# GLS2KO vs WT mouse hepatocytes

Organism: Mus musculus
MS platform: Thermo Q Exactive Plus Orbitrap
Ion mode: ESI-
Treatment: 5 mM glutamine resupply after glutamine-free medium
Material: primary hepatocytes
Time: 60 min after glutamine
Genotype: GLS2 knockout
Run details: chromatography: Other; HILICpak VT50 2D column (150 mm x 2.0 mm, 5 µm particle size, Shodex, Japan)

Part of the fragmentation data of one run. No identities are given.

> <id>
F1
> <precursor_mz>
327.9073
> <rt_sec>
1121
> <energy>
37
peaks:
126.905 [100]

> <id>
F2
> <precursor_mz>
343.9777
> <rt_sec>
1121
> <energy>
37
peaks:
72.015 [32]
98.949 [100]
178.056 [17]
190.184 [17]
207.109 [19]
238.018 [18]
249.943 [19]

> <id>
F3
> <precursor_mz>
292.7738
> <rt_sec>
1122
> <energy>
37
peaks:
126.905 [100]
292.774 [39]

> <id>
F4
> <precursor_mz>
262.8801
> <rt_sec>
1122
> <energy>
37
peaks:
71.081 [5]
73.065 [6]
73.997 [4]
118.975 [5]
126.905 [100]
194.893 [21]

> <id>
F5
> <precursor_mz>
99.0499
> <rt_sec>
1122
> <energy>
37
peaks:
82.954 [100]
99.049 [11]

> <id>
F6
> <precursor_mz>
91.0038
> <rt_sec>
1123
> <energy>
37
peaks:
72.396 [100]
76.123 [64]
80.470 [66]
88.272 [64]

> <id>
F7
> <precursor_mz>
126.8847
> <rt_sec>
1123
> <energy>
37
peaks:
126.905 [100]

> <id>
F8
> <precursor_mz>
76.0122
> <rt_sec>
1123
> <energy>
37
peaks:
76.012 [100]

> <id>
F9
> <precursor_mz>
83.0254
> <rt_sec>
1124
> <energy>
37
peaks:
57.211 [5]
71.270 [20]
83.025 [100]

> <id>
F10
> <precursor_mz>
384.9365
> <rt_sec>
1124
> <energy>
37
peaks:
60.083 [6]
73.561 [6]
74.225 [6]
99.168 [6]
112.986 [100]
126.905 [12]
145.402 [5]
331.595 [6]

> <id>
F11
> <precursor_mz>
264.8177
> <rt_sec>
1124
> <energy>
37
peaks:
98.949 [100]
112.986 [6]
126.905 [60]
224.811 [5]
264.818 [8]

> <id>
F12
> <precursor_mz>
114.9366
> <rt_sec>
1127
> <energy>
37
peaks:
59.119 [5]
59.980 [7]
72.592 [11]
72.597 [6]
76.893 [6]
94.399 [5]
114.936 [100]

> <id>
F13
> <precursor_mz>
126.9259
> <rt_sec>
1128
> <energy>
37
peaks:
126.905 [100]

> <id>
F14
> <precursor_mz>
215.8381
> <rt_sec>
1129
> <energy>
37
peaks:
53.405 [3]
70.753 [3]
72.324 [7]
75.237 [3]
82.856 [3]
92.596 [3]
93.550 [3]
111.830 [3]
126.905 [49]
174.576 [3]
180.681 [3]
215.838 [100]

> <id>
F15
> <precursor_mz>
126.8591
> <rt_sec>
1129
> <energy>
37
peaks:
126.905 [100]
127.048 [1]

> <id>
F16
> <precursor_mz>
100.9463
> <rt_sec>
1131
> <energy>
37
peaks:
84.951 [5]
100.946 [100]

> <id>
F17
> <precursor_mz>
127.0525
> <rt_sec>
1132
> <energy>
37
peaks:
126.905 [100]

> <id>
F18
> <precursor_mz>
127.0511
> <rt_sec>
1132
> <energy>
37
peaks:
126.905 [100]
127.049 [1]

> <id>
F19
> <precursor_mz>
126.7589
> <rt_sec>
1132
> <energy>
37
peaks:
126.905 [100]

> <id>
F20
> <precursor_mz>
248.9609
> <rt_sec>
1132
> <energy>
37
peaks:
98.949 [100]
112.986 [12]
126.905 [11]

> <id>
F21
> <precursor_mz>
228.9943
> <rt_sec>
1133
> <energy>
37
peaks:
149.480 [98]
209.797 [100]

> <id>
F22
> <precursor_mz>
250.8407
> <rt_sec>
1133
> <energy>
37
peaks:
100.946 [100]
126.906 [10]
250.842 [16]

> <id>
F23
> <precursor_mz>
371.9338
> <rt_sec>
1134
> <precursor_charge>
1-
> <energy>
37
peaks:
126.905 [100]

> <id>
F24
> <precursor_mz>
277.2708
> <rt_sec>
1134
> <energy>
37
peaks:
126.905 [100]

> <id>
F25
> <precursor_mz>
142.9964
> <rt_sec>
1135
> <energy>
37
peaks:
73.409 [8]
75.009 [100]

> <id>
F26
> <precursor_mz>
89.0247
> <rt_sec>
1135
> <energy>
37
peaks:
54.453 [57]
89.025 [100]

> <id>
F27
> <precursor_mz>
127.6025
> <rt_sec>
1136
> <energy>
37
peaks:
51.637 [89]
68.992 [85]
70.720 [95]
82.228 [87]
100.169 [100]

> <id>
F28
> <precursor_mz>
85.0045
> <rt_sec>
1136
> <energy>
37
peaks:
75.966 [23]
85.005 [100]

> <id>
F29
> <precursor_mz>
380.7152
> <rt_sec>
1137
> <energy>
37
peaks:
126.905 [100]
380.716 [16]

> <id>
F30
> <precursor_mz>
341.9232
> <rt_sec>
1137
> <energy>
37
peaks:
72.603 [7]
126.905 [100]

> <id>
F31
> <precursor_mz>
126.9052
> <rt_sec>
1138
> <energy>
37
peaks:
126.905 [100]

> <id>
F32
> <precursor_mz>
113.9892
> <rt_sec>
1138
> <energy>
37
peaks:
59.100 [86]
95.375 [78]
107.114 [91]
112.413 [100]

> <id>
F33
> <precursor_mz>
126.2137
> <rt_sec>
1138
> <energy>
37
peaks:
51.650 [23]
57.227 [23]
71.197 [100]
71.201 [64]
77.056 [26]
83.290 [26]
93.935 [27]
97.384 [36]
126.216 [59]

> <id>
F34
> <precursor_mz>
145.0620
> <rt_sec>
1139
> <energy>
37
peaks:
63.818 [94]
101.245 [100]

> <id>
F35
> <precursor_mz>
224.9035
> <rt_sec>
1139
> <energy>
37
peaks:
126.905 [100]

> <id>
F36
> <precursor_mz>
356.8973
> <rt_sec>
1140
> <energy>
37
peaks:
55.644 [5]
99.216 [5]
99.266 [6]
116.289 [5]
126.905 [100]

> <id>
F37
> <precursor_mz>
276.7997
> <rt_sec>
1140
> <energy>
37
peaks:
126.905 [100]
276.800 [81]

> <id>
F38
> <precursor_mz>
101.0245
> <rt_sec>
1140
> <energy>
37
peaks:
84.951 [100]

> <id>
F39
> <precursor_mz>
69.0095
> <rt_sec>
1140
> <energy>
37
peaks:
64.425 [92]
69.010 [100]

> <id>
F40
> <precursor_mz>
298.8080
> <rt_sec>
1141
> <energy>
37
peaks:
71.032 [100]
81.027 [18]
102.937 [15]
129.972 [16]

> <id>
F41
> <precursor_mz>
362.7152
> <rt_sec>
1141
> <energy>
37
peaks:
89.088 [14]
126.905 [93]
235.891 [16]
362.715 [100]

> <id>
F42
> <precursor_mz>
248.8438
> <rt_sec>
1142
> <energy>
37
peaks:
98.949 [100]
112.986 [13]
126.905 [11]
248.844 [22]

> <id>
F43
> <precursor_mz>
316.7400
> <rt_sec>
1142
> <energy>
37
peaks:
56.992 [6]
72.981 [6]
76.051 [6]
112.986 [96]
126.906 [6]
180.974 [6]
316.740 [100]

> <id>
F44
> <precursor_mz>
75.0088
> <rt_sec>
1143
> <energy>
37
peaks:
72.993 [8]
75.009 [100]

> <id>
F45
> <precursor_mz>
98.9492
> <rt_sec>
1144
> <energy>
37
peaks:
82.954 [5]
98.949 [100]

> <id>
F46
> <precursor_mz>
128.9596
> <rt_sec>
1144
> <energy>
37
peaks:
68.390 [96]
78.431 [100]
125.131 [99]
127.010 [99]

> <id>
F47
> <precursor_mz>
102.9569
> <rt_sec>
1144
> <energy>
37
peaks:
59.014 [100]
88.193 [7]

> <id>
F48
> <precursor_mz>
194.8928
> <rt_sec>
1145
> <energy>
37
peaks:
126.905 [100]

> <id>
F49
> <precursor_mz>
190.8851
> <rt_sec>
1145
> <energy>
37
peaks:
99.891 [7]
103.968 [7]
174.890 [46]
190.885 [100]

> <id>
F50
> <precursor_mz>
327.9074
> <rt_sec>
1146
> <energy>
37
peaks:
126.905 [100]

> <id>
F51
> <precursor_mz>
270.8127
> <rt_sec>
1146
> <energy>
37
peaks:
126.905 [100]

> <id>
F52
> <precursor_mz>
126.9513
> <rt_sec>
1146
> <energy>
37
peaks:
126.905 [100]
127.049 [1]

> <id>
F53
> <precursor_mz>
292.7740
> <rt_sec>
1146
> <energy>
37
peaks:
126.905 [100]
292.774 [38]

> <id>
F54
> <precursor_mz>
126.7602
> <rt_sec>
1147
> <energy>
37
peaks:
126.905 [100]
127.048 [1]

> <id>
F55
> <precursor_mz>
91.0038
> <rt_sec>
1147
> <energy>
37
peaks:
58.018 [20]
71.560 [100]
85.512 [21]

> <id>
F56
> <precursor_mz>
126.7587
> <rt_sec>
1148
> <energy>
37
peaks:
126.905 [100]

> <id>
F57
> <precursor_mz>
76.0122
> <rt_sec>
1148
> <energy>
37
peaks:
50.688 [13]
62.990 [13]
68.439 [13]
76.012 [100]

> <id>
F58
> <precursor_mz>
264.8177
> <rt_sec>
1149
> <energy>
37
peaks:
53.061 [5]
79.028 [6]
98.949 [100]
112.986 [8]
126.905 [75]
186.096 [5]
216.934 [6]

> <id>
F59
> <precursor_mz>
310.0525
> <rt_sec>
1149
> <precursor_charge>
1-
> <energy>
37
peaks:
102.056 [100]
112.986 [21]
126.905 [42]
170.044 [46]
170.069 [22]
174.077 [36]
242.066 [19]

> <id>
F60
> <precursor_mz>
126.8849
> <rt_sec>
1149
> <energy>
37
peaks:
126.905 [100]

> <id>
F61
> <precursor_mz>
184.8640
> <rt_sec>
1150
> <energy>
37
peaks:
126.905 [100]
184.864 [53]

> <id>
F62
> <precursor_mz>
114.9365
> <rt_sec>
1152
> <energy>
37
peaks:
57.413 [7]
67.598 [7]
69.441 [6]
72.265 [9]
79.019 [6]
98.658 [8]
108.500 [9]
114.936 [100]

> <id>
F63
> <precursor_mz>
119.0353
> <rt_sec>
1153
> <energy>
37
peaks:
72.594 [100]
73.331 [78]
79.439 [67]
85.193 [75]
97.655 [73]
